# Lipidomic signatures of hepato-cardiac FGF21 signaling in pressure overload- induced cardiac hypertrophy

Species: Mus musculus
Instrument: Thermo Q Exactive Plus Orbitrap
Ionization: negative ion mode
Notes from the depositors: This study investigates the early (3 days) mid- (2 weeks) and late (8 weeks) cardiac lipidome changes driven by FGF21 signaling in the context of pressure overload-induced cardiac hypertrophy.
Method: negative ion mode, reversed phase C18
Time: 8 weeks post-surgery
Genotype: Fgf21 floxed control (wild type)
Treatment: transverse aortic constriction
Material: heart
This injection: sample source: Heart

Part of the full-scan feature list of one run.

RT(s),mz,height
581,904.4815,2.0e5
581,201.8791,1.0e5
581,728.4025,8.4e4
581,206.8784,7.1e4
582,1141.8444,1.8e5
582,207.8778,1.6e5
582,584.5266,8.2e4
582,349.0134,6.3e4
582,303.0074,6.1e4
582,953.4851,1.8e5
582,855.5963,8.8e4
582,423.0085,6.5e4
582,230.9870,5.9e4
583,628.5528,7.8e4
583,176.0706,6.0e4
585,1143.8498,6.8e4
585,952.4870,8.0e4
586,792.6042,1.2e5
586,293.1797,6.1e4
587,182.9865,6.4e4
588,183.8552,6.0e4
590,1235.8013,8.7e4
590,180.9725,6.0e4
591,804.5774,1.5e5
591,879.5968,1.1e5
591,274.8962,7.7e4
591,832.5997,6.8e4
591,515.0151,6.2e4
592,182.9184,7.5e4
593,216.8532,1.5e5
593,197.8558,8.0e4
594,894.6249,3.7e5
594,674.5138,3.3e5
594,183.9162,1.9e5
594,198.8636,1.9e5
594,212.9102,1.2e5
594,247.8923,1.0e5
595,202.8564,1.0e5
595,228.9054,7.5e4
596,359.8462,9.0e4
597,376.8362,8.8e4
597,245.0042,6.2e4
598,227.9067,1.5e5
598,171.8842,1.4e5
598,226.9087,8.4e4
598,240.9113,8.2e4
598,805.5806,8.1e4
598,219.8748,7.2e4
598,206.9720,6.2e4
598,341.8849,6.7e4
599,906.6248,4.2e5
599,217.8777,2.2e5
599,243.9058,1.8e5
600,752.5618,3.2e5
600,814.5980,2.7e5
600,781.5594,2.7e5
600,349.8173,8.6e4
600,925.4917,7.4e4
601,876.4871,6.1e4
601,762.5457,6.1e4
602,245.8243,3.7e5
602,190.8584,6.8e4
603,908.6311,6.8e4
603,804.6329,2.1e5
604,335.8568,2.4e5
604,815.6017,1.3e5
604,826.5777,7.3e4
606,333.8568,3.8e5
606,330.8577,3.1e5
606,258.9009,3.1e5
606,840.6127,2.3e5
606,338.8582,2.0e5
606,332.8561,2.0e5
606,178.8578,1.8e5
606,205.8770,1.1e5
606,243.9529,9.3e4
606,622.5424,8.5e4
606,301.8664,7.7e4
606,245.8159,7.2e4
606,249.8259,6.1e4
606,325.1809,1.4e5
606,247.8238,1.2e5
606,241.8253,8.3e4
606,259.9011,7.8e4
606,205.0086,7.2e4
607,242.8234,3.9e5
607,941.4857,2.4e5
607,940.4871,1.5e5
608,892.4817,1.9e5
608,304.8661,1.0e5
608,204.8782,9.5e4
609,860.5445,8.8e4
609,321.0182,5.9e4
612,334.8557,3.4e5
612,730.5405,1.8e5
612,337.8561,8.2e4
612,917.4855,7.6e4
612,849.4589,7.5e4
612,679.0597,6.0e4
613,818.5720,1.9e5
